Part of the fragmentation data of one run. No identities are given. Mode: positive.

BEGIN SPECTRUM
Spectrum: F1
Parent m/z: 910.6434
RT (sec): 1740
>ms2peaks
107.0520[4661]
109.1041[4272]
118.0921[5049]
292.2122[4465]
309.2617[3787]
313.2709[4272]
322.1488[4563]
357.1630[4175]
389.2870[10000]
391.2805[5342]
392.3011[6504]
407.0266[4175]
423.2945[4370]
896.4834[5728]
END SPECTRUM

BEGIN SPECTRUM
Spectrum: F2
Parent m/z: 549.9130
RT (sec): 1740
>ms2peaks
117.0874[10000]
119.0799[1760]
291.2133[5032]
292.2186[2174]
309.2212[1677]
310.2125[1552]
349.2539[6209]
351.2911[1635]
357.1420[2113]
373.1118[1698]
407.3015[5881]
547.3579[3334]
547.4899[2194]
548.3864[2194]
END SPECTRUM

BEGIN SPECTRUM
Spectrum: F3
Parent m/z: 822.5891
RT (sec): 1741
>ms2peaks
119.0497[1503]
305.2686[829]
339.3011[950]
357.1476[1520]
389.2843[3989]
410.9284[916]
423.3063[7100]
424.3254[1486]
482.3971[967]
493.3611[1036]
552.4688[864]
613.4291[1796]
614.4478[984]
822.5974[10000]
END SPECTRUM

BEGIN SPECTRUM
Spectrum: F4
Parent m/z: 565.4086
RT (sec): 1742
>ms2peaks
117.0902[3216]
133.0853[10000]
265.1642[3047]
285.2762[7509]
309.1937[2192]
327.2018[2578]
329.3011[5416]
353.2173[3216]
354.2144[1885]
357.1508[3054]
397.2460[2853]
435.3758[2775]
459.2834[1997]
547.3242[3762]
END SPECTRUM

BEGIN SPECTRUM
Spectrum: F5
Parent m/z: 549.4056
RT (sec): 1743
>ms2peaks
107.0851[1556]
115.0741[1465]
117.0906[5317]
119.0834[10000]
291.2292[4685]
349.2617[6348]
357.1357[2785]
367.2640[1664]
407.2933[1574]
424.3329[1519]
465.3420[3022]
529.3928[1809]
531.3413[3165]
547.3389[3130]
END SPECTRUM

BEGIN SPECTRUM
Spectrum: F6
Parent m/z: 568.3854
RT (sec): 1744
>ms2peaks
117.0912[3252]
133.0863[9253]
265.1606[2842]
283.1765[2289]
285.2836[5293]
309.1857[3833]
327.2002[2162]
329.3044[3098]
333.1851[2053]
353.2162[2252]
357.1304[1962]
397.2448[3452]
565.6028[2815]
566.6223[10000]
END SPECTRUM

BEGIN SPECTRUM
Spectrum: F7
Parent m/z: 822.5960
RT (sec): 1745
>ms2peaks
147.0825[724]
291.2255[1096]
323.2491[837]
423.3040[3867]
424.3183[1727]
555.3977[1293]
613.4274[1169]
614.4398[900]
671.4763[610]
690.4897[600]
691.3004[827]
805.5767[786]
806.5720[1148]
822.5996[10000]
END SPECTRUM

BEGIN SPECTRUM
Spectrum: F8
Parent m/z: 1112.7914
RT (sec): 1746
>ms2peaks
117.0836[269]
127.1441[269]
131.0652[667]
133.0808[1447]
293.1223[317]
327.2351[290]
357.1437[419]
774.8430[387]
785.5280[274]
909.0914[333]
975.5013[296]
1098.6581[312]
1110.9185[285]
1112.7871[10000]
END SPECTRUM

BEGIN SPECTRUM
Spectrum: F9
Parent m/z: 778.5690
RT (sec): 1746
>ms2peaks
119.0711[554]
149.0840[498]
279.1741[480]
291.2475[600]
321.1592[591]
336.2488[996]
350.1217[498]
357.1311[867]
377.2659[489]
569.3951[1384]
628.4469[876]
761.5279[1384]
762.5266[1421]
778.5631[10000]
END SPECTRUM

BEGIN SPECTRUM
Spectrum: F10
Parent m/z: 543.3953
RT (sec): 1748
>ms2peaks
121.0632[2837]
133.0867[8076]
285.2753[4094]
291.2298[2294]
305.2484[10000]
306.2511[3264]
309.1942[3274]
311.1815[8242]
329.3087[3181]
335.2516[2460]
345.2788[3650]
503.3080[2371]
527.3886[6680]
528.4041[2515]
END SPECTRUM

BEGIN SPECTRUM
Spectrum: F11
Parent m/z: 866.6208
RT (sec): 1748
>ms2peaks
117.0960[4348]
287.0941[5132]
291.2228[6348]
308.2672[6172]
352.7474[4609]
355.2755[4695]
357.1424[9741]
363.2473[5654]
392.1784[5303]
499.2060[4348]
658.4673[10000]
659.4636[8262]
667.6616[4348]
850.6011[9653]
END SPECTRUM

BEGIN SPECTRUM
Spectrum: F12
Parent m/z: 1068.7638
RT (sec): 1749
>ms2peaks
117.0895[275]
133.0835[199]
285.2786[183]
357.1457[244]
384.2879[236]
423.3008[173]
537.5673[204]
596.4742[175]
691.2972[285]
754.4991[222]
755.4972[278]
756.5286[168]
1051.7117[427]
1068.7570[10000]
END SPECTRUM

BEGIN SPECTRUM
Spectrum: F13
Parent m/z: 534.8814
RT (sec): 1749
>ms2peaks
101.0026[1887]
107.0824[1736]
123.9418[1766]
281.2343[3353]
340.7279[1945]
357.1444[10000]
358.1401[5479]
377.1585[2275]
433.1549[3113]
497.3635[1766]
515.3519[2364]
519.3071[2813]
532.4919[2155]
533.3456[6019]
END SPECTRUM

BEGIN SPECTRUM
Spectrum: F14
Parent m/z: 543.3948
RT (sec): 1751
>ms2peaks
105.0675[1514]
117.0877[2273]
133.0837[10000]
265.1648[2234]
285.2755[3755]
305.2449[5723]
306.2475[1543]
309.1908[1863]
311.1852[3503]
329.3039[3596]
335.2543[1484]
353.2167[3701]
397.2446[1466]
527.3921[4077]
END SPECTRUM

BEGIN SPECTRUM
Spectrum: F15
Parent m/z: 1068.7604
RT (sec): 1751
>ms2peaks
117.0982[289]
127.1478[153]
133.0849[360]
299.2530[129]
357.1470[545]
369.2731[205]
371.0852[162]
384.2669[127]
442.2677[132]
595.4691[153]
755.5150[209]
934.8799[136]
1053.7123[193]
1068.7610[10000]
END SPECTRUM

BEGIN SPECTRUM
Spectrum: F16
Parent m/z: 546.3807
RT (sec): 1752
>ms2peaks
117.0888[2905]
119.0817[5220]
121.0642[2983]
133.0844[8726]
285.2795[2793]
291.2287[2947]
305.2471[10000]
306.2420[3472]
311.1860[6943]
329.3074[2179]
335.2627[2527]
345.2753[2496]
527.3868[6387]
528.4031[2294]
END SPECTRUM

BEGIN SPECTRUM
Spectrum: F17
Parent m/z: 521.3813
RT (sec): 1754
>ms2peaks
133.0820[4438]
270.0763[8652]
271.0788[1196]
285.2738[2140]
288.0817[10000]
300.0835[1653]
309.1980[1653]
329.3046[1864]
330.1329[1577]
344.0673[1694]
353.2144[1870]
404.1323[1823]
406.2417[1219]
503.3014[1841]
END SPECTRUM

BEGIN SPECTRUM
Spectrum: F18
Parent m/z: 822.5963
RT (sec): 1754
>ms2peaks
91.0585[296]
291.2221[725]
292.2417[425]
307.2642[273]
317.2364[319]
423.3083[1047]
613.4235[1454]
614.4365[1943]
615.4637[323]
672.4627[767]
805.5595[638]
806.5655[1431]
807.5795[501]
822.5898[10000]
END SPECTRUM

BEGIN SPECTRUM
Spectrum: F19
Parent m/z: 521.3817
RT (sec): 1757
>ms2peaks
117.0893[1804]
133.0854[10000]
265.1646[1608]
270.0739[4214]
285.2810[4170]
288.0840[6201]
309.1947[1973]
327.2006[1329]
329.3119[2209]
344.0759[1443]
353.2150[2627]
371.2193[1571]
397.2498[1382]
503.3063[1771]
END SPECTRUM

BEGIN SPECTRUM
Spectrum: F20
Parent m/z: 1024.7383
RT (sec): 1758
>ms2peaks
89.0476[124]
117.0905[224]
133.0849[687]
177.1090[199]
338.2285[116]
357.1546[237]
399.2590[115]
691.2765[121]
716.4873[260]
782.5580[131]
1007.6844[325]
1008.6989[280]
1009.6819[139]
1024.7340[10000]
END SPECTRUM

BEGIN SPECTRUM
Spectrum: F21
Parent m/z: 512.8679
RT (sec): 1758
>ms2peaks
105.0680[1478]
282.2875[884]
308.2526[854]
309.2491[808]
327.2357[823]
357.1363[1661]
385.2839[2286]
451.2358[869]
476.3636[808]
479.3239[1143]
495.3890[900]
497.3445[1769]
510.5396[10000]
511.3394[3416]
END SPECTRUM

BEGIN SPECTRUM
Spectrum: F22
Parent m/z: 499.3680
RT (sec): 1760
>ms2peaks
105.0655[2032]
121.0619[2683]
133.0874[4644]
261.2237[2952]
285.2718[2373]
291.2351[10000]
305.2446[5596]
329.2987[1826]
343.2054[3735]
349.2830[3333]
483.3562[2837]
484.3655[1652]
497.3495[2891]
499.3683[2363]
END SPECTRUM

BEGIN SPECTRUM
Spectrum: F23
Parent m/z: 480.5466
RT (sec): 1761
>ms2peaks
254.2888[60]
256.2764[72]
270.3122[181]
271.3180[92]
283.1718[212]
308.1622[233]
309.1700[201]
362.2746[72]
443.3323[84]
465.3832[89]
477.9512[65]
478.3819[150]
478.6919[74]
480.5494[10000]
END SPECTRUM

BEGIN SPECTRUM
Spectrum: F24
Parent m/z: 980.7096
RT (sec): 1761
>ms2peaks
117.0966[432]
133.0811[927]
278.0625[282]
285.2703[288]
353.2059[311]
357.1482[645]
358.1488[708]
822.0801[305]
936.1466[305]
941.5872[357]
964.6836[1329]
965.6772[1059]
967.7137[322]
980.7125[10000]
END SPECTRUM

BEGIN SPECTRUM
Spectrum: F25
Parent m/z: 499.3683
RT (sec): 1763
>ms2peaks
117.0896[2625]
133.0850[10000]
261.2200[2025]
283.1817[1427]
285.2824[2581]
291.2314[4700]
305.2458[3086]
309.2022[1454]
329.3042[2539]
349.2723[2810]
353.2139[2128]
397.2388[1733]
415.2513[1241]
483.3584[1552]
END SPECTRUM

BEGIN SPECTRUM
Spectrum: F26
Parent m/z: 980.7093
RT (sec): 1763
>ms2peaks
89.0522[276]
117.0910[543]
133.0837[963]
329.2978[521]
357.1465[405]
423.3103[158]
441.2735[197]
656.5010[169]
671.4368[166]
963.6542[388]
963.8933[206]
964.6848[1213]
965.6902[659]
980.7089[10000]
END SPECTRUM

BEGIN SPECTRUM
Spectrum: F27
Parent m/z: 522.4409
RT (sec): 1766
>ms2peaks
130.1552[1252]
145.1213[2688]
270.0784[8013]
271.0777[1805]
288.0880[10000]
289.0879[1588]
300.0860[1353]
312.1210[688]
330.1303[1265]
344.0828[1447]
374.1094[729]
404.1253[1876]
505.4171[747]
520.1838[6763]
END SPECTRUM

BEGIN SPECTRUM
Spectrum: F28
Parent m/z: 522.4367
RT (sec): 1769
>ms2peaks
130.1593[942]
136.0585[954]
145.1243[8105]
146.1259[1367]
270.0773[5786]
288.0859[10000]
300.0808[1488]
330.1340[2491]
331.1255[759]
344.0730[1761]
386.1425[833]
404.1321[1166]
405.1494[862]
520.1808[4995]
END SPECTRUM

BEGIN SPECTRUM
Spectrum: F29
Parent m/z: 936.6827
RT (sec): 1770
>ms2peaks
117.0910[4810]
133.0891[6855]
330.2538[3953]
345.2613[4905]
357.1470[2952]
402.3545[2333]
404.2892[2428]
486.2916[2524]
853.4122[2524]
920.6495[10000]
921.6631[7666]
922.6804[3477]
932.3341[2285]
936.6929[6284]
END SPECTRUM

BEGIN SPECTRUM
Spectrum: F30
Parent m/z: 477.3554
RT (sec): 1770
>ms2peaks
89.0564[1761]
107.0836[1387]
111.1093[1907]
133.0848[10000]
141.1677[1498]
283.1710[1676]
285.2782[2230]
286.2771[1387]
309.1896[1838]
327.2002[2196]
329.3058[1855]
353.2250[3770]
371.2272[1523]
459.2802[3320]
END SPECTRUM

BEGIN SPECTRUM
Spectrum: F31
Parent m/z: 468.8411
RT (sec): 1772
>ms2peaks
95.0828[1671]
107.0826[1433]
269.2137[1553]
271.1910[2119]
283.1802[3582]
299.2528[1671]
333.3012[2388]
361.1191[1522]
433.3391[1910]
439.2332[1462]
451.3330[1881]
453.3325[4238]
466.5320[10000]
467.3153[3672]
END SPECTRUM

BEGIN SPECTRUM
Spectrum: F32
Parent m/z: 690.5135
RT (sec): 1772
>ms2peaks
305.2460[1316]
307.2685[587]
335.2487[768]
337.1974[681]
355.2160[1141]
357.1468[523]
399.2369[1274]
447.3068[574]
481.3528[1923]
482.3542[558]
539.3906[2090]
673.4873[2598]
674.4782[1394]
690.5135[10000]
END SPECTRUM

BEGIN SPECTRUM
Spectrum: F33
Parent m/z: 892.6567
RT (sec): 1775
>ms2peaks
133.0996[5039]
270.0359[8882]
309.1917[3921]
357.1414[6162]
423.3052[4880]
424.3818[3440]
529.3413[3521]
670.7905[3840]
720.6807[4480]
742.2609[4399]
832.5986[3679]
876.6201[5679]
877.6225[6880]
878.6331[10000]
END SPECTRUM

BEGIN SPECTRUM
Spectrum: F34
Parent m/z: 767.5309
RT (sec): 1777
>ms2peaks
133.0883[4153]
293.2895[2794]
295.6956[4594]
309.1933[4229]
357.1452[3014]
379.3069[3273]
413.1753[4704]
457.0668[5110]
483.3235[2868]
485.3306[4742]
486.3321[3383]
557.4478[3014]
749.4802[2868]
765.5649[10000]
END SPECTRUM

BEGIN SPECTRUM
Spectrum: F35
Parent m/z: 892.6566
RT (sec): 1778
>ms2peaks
87.0394[2222]
89.0597[1954]
133.0910[2413]
134.0882[3411]
270.0450[3103]
310.1917[2222]
330.3162[2566]
425.1844[2605]
530.4098[2031]
707.5184[1801]
876.6263[8237]
877.6412[10000]
878.6419[3909]
892.6550[3372]
END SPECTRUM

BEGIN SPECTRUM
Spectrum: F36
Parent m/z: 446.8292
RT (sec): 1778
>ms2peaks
125.0629[5247]
172.1283[5641]
264.1471[4850]
284.2034[5347]
291.1898[10000]
331.2012[5347]
346.2781[4554]
356.2216[4948]
393.3261[5247]
409.3498[5840]
410.2344[5047]
411.3042[9302]
427.3415[5047]
444.3509[8708]
END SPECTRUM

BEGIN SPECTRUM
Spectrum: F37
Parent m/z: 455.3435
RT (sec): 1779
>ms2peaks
107.0744[622]
133.0882[974]
261.2185[673]
273.0253[4834]
274.0342[994]
285.2749[867]
299.1759[709]
305.2485[7573]
306.2474[1993]
413.1847[10000]
414.1907[1754]
415.2394[709]
439.3398[948]
455.3450[1335]
END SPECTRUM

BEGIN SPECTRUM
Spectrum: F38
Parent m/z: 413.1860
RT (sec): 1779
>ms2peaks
91.0480[627]
98.9776[561]
111.1123[587]
119.0897[640]
129.0648[1097]
254.0631[862]
261.1118[652]
273.0266[10000]
274.0370[1488]
314.0492[1149]
377.2888[601]
379.3684[1293]
395.3021[731]
411.4836[614]
END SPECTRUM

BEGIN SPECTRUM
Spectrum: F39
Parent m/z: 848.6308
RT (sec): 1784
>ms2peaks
97.0956[265]
133.0829[515]
285.2790[1085]
309.1961[396]
329.3020[886]
373.3223[323]
397.2544[338]
441.2661[265]
635.4088[305]
831.6028[1764]
832.6041[4724]
833.5958[2097]
834.6255[461]
848.6246[10000]
END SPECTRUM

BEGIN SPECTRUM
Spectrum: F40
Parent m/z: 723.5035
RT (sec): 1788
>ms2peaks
95.0812[5924]
107.0813[3921]
109.1021[5582]
133.0863[7371]
337.2959[8845]
375.7911[3475]
381.3285[4765]
397.2411[3501]
413.1874[10000]
579.5319[7083]
580.5413[9947]
714.9976[4396]
720.5333[3579]
721.5338[5608]
END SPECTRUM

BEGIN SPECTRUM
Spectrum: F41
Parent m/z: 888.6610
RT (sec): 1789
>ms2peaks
92.9435[5508]
97.0589[5361]
111.0641[5508]
133.0785[6665]
333.2413[8696]
358.1450[6958]
404.1301[5942]
460.1101[8262]
476.2662[6089]
499.3359[6377]
501.3392[10000]
602.5112[7100]
875.6177[6523]
888.6694[9277]
END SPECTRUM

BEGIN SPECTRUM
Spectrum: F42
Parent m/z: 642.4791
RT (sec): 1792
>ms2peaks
103.0385[2593]
291.2299[3486]
305.2467[1514]
311.1850[3860]
331.2563[2301]
349.2724[1537]
355.2099[1740]
429.2434[1837]
437.3232[3149]
495.3689[3801]
625.4438[3088]
626.4710[1732]
629.4592[6040]
642.4803[10000]
END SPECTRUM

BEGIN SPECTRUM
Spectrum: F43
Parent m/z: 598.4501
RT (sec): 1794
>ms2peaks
103.0367[7593]
117.0875[1082]
279.1574[1350]
285.2806[3618]
305.2458[3035]
311.1821[3035]
329.3049[2146]
345.2758[1157]
385.2053[3811]
581.4330[7974]
582.4218[3191]
585.4333[1305]
596.5519[1859]
598.4474[10000]
END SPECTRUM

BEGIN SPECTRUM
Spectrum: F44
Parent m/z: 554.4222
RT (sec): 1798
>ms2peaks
103.0390[10000]
117.0799[1382]
285.2780[2159]
295.1710[5366]
313.1830[2139]
329.2992[2798]
341.1796[4265]
371.2261[2063]
537.4046[6221]
538.3959[2344]
539.3886[1372]
551.5176[1404]
552.3463[1144]
552.5975[2517]
END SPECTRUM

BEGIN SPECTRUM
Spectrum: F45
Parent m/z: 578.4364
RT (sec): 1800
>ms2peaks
117.0925[9453]
291.2113[9478]
292.2197[2402]
309.2199[3525]
349.2590[10000]
407.2987[7178]
408.2940[2428]
447.2881[2559]
523.3830[2820]
531.3867[2324]
540.4131[2272]
547.3122[2375]
576.3850[2245]
576.5457[2871]
END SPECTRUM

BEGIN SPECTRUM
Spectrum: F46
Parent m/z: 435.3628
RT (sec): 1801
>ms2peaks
103.0554[2025]
267.2651[2448]
276.0374[1941]
277.2196[2236]
288.0155[3206]
302.0385[2363]
304.0669[2194]
309.1120[2236]
332.0772[2025]
398.3267[2827]
401.3564[2448]
420.3267[2236]
432.1865[2700]
433.2020[10000]
END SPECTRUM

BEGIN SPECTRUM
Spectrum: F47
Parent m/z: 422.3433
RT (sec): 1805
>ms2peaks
87.0522[1078]
98.0532[1078]
102.8717[970]
103.0432[1487]
117.0774[991]
285.2784[991]
319.2838[10000]
339.2873[1293]
351.2997[1099]
363.3007[1293]
364.3242[1013]
371.2971[1531]
372.2758[1164]
405.3274[1810]
END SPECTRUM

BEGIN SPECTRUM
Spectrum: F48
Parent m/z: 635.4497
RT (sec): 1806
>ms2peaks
95.0817[5244]
107.0815[3433]
109.0958[4109]
133.0865[10000]
293.2846[4783]
309.1895[3135]
337.3215[3999]
353.2250[3081]
357.1464[3135]
381.3350[3379]
397.2448[4136]
441.2610[3000]
459.2954[3242]
481.3558[3108]
END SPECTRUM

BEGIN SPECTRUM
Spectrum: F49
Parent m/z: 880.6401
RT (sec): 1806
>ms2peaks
133.0879[4207]
279.0609[4861]
282.1533[4207]
357.1429[4299]
372.1542[4766]
418.1568[5703]
423.3112[4485]
429.1674[4580]
437.3317[4673]
481.3371[4954]
523.4672[10000]
555.3741[4019]
584.1481[4861]
865.6216[5605]
END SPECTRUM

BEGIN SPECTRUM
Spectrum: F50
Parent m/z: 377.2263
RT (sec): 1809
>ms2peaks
98.0909[1276]
100.0755[2666]
109.0612[1412]
109.1111[1389]
130.0743[1048]
131.0980[1002]
140.8289[1071]
143.0720[1025]
156.1381[10000]
273.2912[1002]
299.2116[1412]
323.3025[1276]
329.1859[1161]
375.2554[2893]
END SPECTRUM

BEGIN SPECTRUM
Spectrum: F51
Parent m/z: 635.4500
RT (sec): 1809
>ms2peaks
95.0770[4771]
109.1004[2993]
117.0889[2793]
124.1200[2407]
133.0832[10000]
275.2714[4326]
293.2835[2393]
309.1938[4226]
337.3096[4226]
353.2115[4900]
381.3387[6147]
447.3006[2220]
469.3951[2993]
557.4331[2493]
END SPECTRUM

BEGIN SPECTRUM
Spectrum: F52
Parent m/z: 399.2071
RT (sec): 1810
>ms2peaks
95.0835[335]
105.0667[302]
277.2171[696]
283.2708[273]
295.2293[1056]
296.2310[200]
299.1721[258]
357.1443[1748]
358.1376[568]
363.2945[331]
365.3055[637]
380.2831[244]
397.2916[907]
399.2082[10000]
END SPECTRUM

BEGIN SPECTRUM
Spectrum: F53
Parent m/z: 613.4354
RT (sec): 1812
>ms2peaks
95.0838[4607]
133.0833[5303]
275.2710[3215]
283.2570[3660]
309.1887[4482]
353.2143[6855]
355.0698[10000]
356.0635[7876]
357.0696[5894]
381.3215[4661]
415.2566[6323]
425.3651[3394]
591.3674[3125]
611.6014[4482]
END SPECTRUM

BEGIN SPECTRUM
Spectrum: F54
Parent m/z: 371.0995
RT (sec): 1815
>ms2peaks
106.0876[7271]
111.0414[1364]
115.0533[1102]
267.1021[857]
283.1624[1031]
285.0076[1993]
309.3257[979]
311.2957[2920]
324.3191[1259]
355.0615[1031]
355.3346[1381]
356.0623[1084]
369.2928[10000]
369.4108[8638]
END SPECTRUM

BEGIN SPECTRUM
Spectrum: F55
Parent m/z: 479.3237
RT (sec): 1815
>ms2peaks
105.0656[258]
147.1049[212]
259.0972[308]
283.1749[179]
299.2565[195]
343.1973[421]
344.1907[217]
355.1968[286]
397.2470[247]
411.2738[613]
412.2685[500]
423.2509[308]
477.3304[2318]
479.3289[10000]
END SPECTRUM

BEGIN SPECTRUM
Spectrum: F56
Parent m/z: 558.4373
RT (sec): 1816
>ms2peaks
267.1648[3408]
291.2379[4873]
305.2501[5576]
325.1998[3916]
349.2760[6519]
355.0744[3174]
356.0793[4985]
357.0650[10000]
373.1022[5923]
541.4109[8242]
542.4071[3826]
555.5536[7129]
556.5598[5190]
558.4412[5596]
END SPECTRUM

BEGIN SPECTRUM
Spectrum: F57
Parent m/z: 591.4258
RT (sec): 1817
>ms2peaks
95.0804[4506]
109.1031[5870]
133.0846[5726]
265.1632[7791]
275.2759[4738]
281.2966[5030]
293.2822[4274]
309.1932[4417]
309.3139[6135]
310.3254[6891]
337.3028[10000]
353.2172[5030]
381.3361[5378]
447.2527[4768]
END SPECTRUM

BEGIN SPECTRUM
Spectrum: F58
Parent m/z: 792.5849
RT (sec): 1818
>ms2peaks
121.0674[528]
275.2220[351]
291.2350[1230]
307.2492[528]
349.2609[347]
399.2490[367]
525.3709[891]
526.3802[556]
583.4164[800]
584.4296[568]
775.5449[1514]
776.5498[473]
777.5388[386]
792.5815[10000]
END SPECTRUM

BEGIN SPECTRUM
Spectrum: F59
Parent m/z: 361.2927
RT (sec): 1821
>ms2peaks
95.0700[1324]
105.0579[1247]
121.0984[1247]
123.1175[1324]
131.0774[1169]
134.0947[1091]
151.0912[1065]
255.1220[1091]
273.1629[1403]
277.1551[1948]
318.1280[3169]
331.2265[1247]
337.9006[1584]
359.2701[10000]
END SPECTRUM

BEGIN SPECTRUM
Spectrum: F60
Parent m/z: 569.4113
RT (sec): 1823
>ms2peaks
95.0810[3193]
107.0826[1541]
109.1026[3484]
133.0816[2600]
265.1581[1991]
267.2673[1589]
309.1894[2551]
371.2299[2198]
381.3323[2632]
426.3694[1926]
547.3227[2585]
566.6215[10000]
567.3634[1974]
567.6136[8457]
END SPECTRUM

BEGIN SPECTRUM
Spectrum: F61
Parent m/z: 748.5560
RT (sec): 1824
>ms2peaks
133.0803[406]
261.2108[414]
305.2502[620]
335.2520[599]
355.2178[524]
399.2354[377]
481.3482[1271]
539.3953[1265]
540.3903[668]
597.4369[500]
731.5250[1132]
732.5497[829]
746.5443[465]
748.5541[10000]
END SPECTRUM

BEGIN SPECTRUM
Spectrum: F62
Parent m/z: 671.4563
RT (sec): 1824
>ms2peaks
117.0900[3240]
133.0882[4026]
281.2433[2642]
283.1716[3364]
335.7257[2610]
357.1465[6162]
357.3331[3301]
423.2910[2925]
441.2930[2737]
459.2722[10000]
617.4276[6572]
655.4994[7202]
656.4899[2798]
669.4932[3396]
END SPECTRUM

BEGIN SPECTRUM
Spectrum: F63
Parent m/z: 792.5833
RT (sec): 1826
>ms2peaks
121.0603[958]
261.2206[346]
291.2345[871]
292.2372[362]
313.1931[601]
399.2340[605]
483.3423[587]
525.3815[1987]
526.3645[628]
583.4146[807]
584.4279[465]
775.5663[1085]
776.5559[1039]
792.5812[10000]
END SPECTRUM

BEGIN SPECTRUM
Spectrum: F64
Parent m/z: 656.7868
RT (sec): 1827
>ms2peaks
95.0789[6694]
109.0991[6499]
117.0901[4397]
133.0869[10000]
265.1642[5049]
309.1900[4856]
313.3047[5449]
337.3066[4741]
341.7797[3767]
353.2159[5122]
357.3378[3748]
381.3356[5757]
441.2762[5640]
649.4442[3423]
END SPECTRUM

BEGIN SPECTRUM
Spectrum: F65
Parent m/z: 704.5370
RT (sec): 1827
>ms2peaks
121.0627[1050]
133.0836[674]
261.2258[865]
305.2516[753]
311.1870[674]
355.2130[1245]
495.3681[2365]
496.3728[1310]
503.3153[714]
565.5270[635]
687.4924[2283]
688.5181[1262]
702.5065[938]
704.5309[10000]
END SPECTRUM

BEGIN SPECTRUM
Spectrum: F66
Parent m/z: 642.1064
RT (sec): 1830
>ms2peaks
117.0865[3633]
133.0849[5767]
283.2637[4292]
291.2270[3000]
309.1923[3745]
311.1802[6157]
313.3076[3311]
314.3193[2959]
353.2222[2651]
357.3369[3647]
437.3247[3423]
629.4591[4685]
639.4452[1880]
640.5896[10000]
END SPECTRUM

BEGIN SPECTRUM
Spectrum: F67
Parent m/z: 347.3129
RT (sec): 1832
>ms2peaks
103.0751[10000]
105.0852[4334]
106.0740[4086]
108.0414[6002]
109.0993[3418]
111.1230[4835]
120.0730[3917]
121.0608[3168]
126.0481[3917]
131.0459[3584]
145.0416[4250]
271.2727[3584]
302.2489[4166]
345.2854[6752]
END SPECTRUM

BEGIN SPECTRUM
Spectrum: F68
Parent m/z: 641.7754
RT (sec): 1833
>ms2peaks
117.0902[3854]
133.0858[8362]
283.2590[10000]
291.2311[4036]
309.1829[4220]
311.1893[7476]
311.2874[5078]
327.1897[2526]
353.2141[2917]
357.3371[4974]
369.2562[3230]
529.3156[2500]
629.4606[4194]
639.4328[4298]
END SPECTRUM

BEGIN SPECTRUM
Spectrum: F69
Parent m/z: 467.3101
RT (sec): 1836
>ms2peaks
109.0890[327]
116.0514[10000]
117.0490[823]
118.0496[740]
172.1170[2015]
283.1661[318]
368.2646[353]
465.3287[880]
END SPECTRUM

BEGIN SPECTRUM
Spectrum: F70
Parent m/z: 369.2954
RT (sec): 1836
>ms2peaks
91.0443[65]
95.0909[81]
99.0391[133]
105.0777[70]
118.1183[70]
157.1091[65]
228.8846[62]
281.2349[165]
325.3185[87]
350.2489[70]
351.2733[128]
353.2633[116]
367.2681[178]
369.2978[10000]
END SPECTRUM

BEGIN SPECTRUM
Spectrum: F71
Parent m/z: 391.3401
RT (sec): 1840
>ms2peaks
89.0587[2268]
105.0628[2527]
107.0677[1855]
131.0827[1959]
133.0868[4949]
147.1175[1443]
282.2418[1804]
285.2736[7217]
297.2350[2217]
339.2994[1598]
345.2256[1289]
375.1856[1649]
389.2529[2371]
391.3346[10000]
END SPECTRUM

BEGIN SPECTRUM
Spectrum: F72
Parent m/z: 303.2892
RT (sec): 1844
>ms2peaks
106.0561[4685]
107.0692[10000]
113.0587[3784]
130.0446[4143]
260.1210[1802]
268.1663[3064]
271.9908[1711]
285.1755[1532]
285.9194[540]
286.1717[4233]
288.1434[2974]
END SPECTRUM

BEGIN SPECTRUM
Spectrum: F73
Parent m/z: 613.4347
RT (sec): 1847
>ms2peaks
95.0804[3279]
133.0877[5034]
283.2549[1726]
309.1889[2061]
313.3058[2203]
353.2173[2742]
355.0709[10000]
356.0700[4700]
357.0702[6172]
358.0747[1879]
397.2429[2081]
415.2518[4661]
611.1813[2234]
611.5684[4639]
END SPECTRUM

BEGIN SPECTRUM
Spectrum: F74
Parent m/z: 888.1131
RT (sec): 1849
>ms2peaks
117.0881[1740]
277.2226[1300]
283.2609[2461]
289.1474[1089]
302.0909[1406]
309.1832[1459]
362.1971[1195]
415.1987[1371]
417.3050[2532]
418.1514[10000]
418.2989[1335]
474.3155[1722]
552.3071[1230]
567.3042[1143]
END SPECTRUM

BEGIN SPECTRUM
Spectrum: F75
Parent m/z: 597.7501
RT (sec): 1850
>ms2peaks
117.0900[3450]
133.0878[10000]
265.1677[3572]
266.1639[1786]
283.1869[2502]
283.2369[2017]
309.1909[4954]
313.3108[5117]
353.2226[4099]
357.3375[9053]
371.2309[3518]
385.2416[1975]
459.2790[1799]
591.3502[2800]
END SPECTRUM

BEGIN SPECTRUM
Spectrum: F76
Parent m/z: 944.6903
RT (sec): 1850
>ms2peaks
96.0828[2042]
117.0922[2277]
133.0845[1572]
291.2278[2019]
355.1380[2207]
362.1907[6172]
363.1849[2512]
418.2506[6338]
425.3003[1572]
474.3046[10000]
475.3290[2019]
928.6622[2042]
929.6713[9224]
930.6782[4297]
END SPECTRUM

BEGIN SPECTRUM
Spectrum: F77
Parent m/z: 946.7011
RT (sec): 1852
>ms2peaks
117.0834[4106]
321.2472[2455]
362.1812[4553]
391.2672[2991]
419.2386[3081]
475.3356[3169]
477.3272[3125]
573.5974[3528]
591.6115[9868]
735.6364[4241]
753.6560[10000]
930.6829[2411]
932.7083[2544]
946.7065[2856]
END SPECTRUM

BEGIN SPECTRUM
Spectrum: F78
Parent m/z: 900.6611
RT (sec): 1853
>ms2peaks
109.0963[5249]
133.0845[4358]
307.2643[2961]
311.2869[10000]
342.2509[3240]
374.2002[3127]
537.8622[3074]
603.4926[3127]
645.3520[3799]
646.3470[6035]
647.3262[4023]
660.3663[4189]
884.6404[3018]
885.6685[5361]
END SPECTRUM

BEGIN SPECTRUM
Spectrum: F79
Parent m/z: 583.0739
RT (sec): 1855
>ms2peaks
117.0909[2786]
133.0836[10000]
177.1124[2145]
265.1618[2771]
309.1855[5591]
313.3106[6099]
314.3165[1761]
327.2028[1553]
341.7831[1664]
353.2174[4785]
357.3399[4846]
371.2312[3621]
397.2446[2571]
459.2758[2410]
END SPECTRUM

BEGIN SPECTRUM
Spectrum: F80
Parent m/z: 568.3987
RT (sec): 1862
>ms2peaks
117.0870[845]
133.0843[2170]
265.1592[978]
283.1768[1075]
309.1877[1155]
313.3103[1522]
333.1959[813]
353.2121[1131]
357.3325[1454]
371.2248[2271]
397.2544[712]
547.3313[753]
566.6180[10000]
566.8015[696]
END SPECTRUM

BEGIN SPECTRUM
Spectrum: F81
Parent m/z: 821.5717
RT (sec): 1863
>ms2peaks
117.0903[1727]
133.0848[5484]
265.1523[840]
313.3106[2614]
341.7700[955]
357.3468[1753]
358.3439[1060]
364.2905[918]
701.4481[965]
813.0568[1555]
813.5552[7245]
814.0530[4776]
814.5593[1613]
821.5787[10000]
END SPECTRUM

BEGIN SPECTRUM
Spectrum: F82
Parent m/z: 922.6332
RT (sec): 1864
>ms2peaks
97.0599[4272]
117.0878[7637]
123.1217[4456]
133.0827[10000]
295.2978[4182]
309.1987[4546]
311.3103[5181]
312.2917[4636]
328.1836[5908]
339.7242[5181]
403.1324[3909]
417.3044[4092]
495.1978[4092]
588.8817[4636]
END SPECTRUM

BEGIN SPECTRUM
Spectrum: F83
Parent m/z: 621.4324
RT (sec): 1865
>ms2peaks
95.0733[1608]
117.0886[2305]
133.0841[3643]
265.1565[3401]
281.1089[1835]
283.1759[1807]
309.2781[1664]
327.2079[1963]
339.3333[2476]
353.2175[1608]
397.2460[2006]
441.2631[2803]
619.4018[1593]
621.4276[10000]
END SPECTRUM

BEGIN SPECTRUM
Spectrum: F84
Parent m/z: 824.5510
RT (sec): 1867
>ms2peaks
117.0956[5068]
141.1161[4453]
292.7151[6577]
309.2813[10000]
336.7532[5410]
358.7671[4453]
370.3638[4041]
375.2063[4453]
377.2073[4246]
410.7924[4314]
419.2119[7466]
499.8721[6094]
686.3926[4041]
745.0488[4177]
END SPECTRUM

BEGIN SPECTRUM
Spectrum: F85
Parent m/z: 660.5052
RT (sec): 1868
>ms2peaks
121.0635[952]
267.1590[1161]
291.2283[1155]
305.2417[2375]
311.1825[2996]
325.2007[1731]
335.2587[1952]
345.2761[1188]
451.3379[3298]
452.3400[1146]
509.3902[1146]
643.4745[4978]
644.4735[2262]
660.5067[10000]
END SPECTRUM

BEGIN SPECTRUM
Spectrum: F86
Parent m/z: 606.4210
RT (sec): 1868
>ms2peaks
117.0898[10000]
133.0847[6216]
265.1628[2925]
291.2122[8013]
295.3000[2251]
309.1939[2354]
309.2658[2925]
327.2081[3201]
339.3210[4648]
349.2549[2310]
353.2216[4897]
407.2941[2939]
465.3385[2954]
604.4316[2749]
END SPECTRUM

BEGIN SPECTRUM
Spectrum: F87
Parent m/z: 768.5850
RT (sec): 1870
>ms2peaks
95.0816[434]
107.0878[206]
109.0980[363]
133.0859[317]
311.2953[384]
312.2953[156]
337.3078[175]
353.2180[207]
381.3383[214]
503.2997[448]
751.5570[2202]
752.5627[1209]
753.5673[286]
768.5834[10000]
END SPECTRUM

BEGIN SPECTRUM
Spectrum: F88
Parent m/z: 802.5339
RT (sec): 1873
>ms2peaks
270.7015[1257]
291.2244[1127]
292.7301[2644]
299.7260[1488]
344.2837[1532]
344.7659[1734]
353.2174[1199]
367.7690[1257]
371.2623[1141]
377.2119[2254]
410.7731[1098]
412.7593[1084]
487.3403[1084]
802.5414[10000]
END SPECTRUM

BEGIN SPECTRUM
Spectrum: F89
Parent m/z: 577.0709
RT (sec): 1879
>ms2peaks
95.0822[4382]
97.0974[3064]
109.0995[2966]
111.1188[3789]
117.0876[2544]
133.0867[10000]
265.1669[3215]
309.1881[4058]
339.3236[4177]
353.2136[2532]
371.2274[2576]
383.3465[3096]
397.2371[4146]
415.2561[3171]
END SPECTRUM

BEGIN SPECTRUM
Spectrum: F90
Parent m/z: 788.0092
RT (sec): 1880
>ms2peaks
117.0910[2238]
262.1242[1814]
313.3154[2358]
314.2282[1613]
314.3090[1774]
353.2202[2964]
357.3328[1996]
457.3120[2339]
499.3081[2178]
575.3651[1572]
771.5674[1754]
779.5114[2761]
779.9941[2460]
788.0129[10000]
END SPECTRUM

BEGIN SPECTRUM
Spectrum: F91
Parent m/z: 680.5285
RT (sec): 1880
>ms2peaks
95.0823[379]
133.0882[385]
309.1913[437]
337.3060[828]
338.3009[409]
381.3348[748]
415.2499[2051]
425.3435[407]
469.3938[377]
575.4335[449]
663.5043[7407]
664.5021[3071]
665.5054[680]
680.5281[10000]
END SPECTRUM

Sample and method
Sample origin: Bacteria (unidentified marine isolate)
Mass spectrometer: micrOTOF-Q II
Medium: A1 liquid medium
Method: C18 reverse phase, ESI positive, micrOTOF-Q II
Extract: ethyl acetate
Insecticidal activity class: C
Material: bacterial culture extract
Study: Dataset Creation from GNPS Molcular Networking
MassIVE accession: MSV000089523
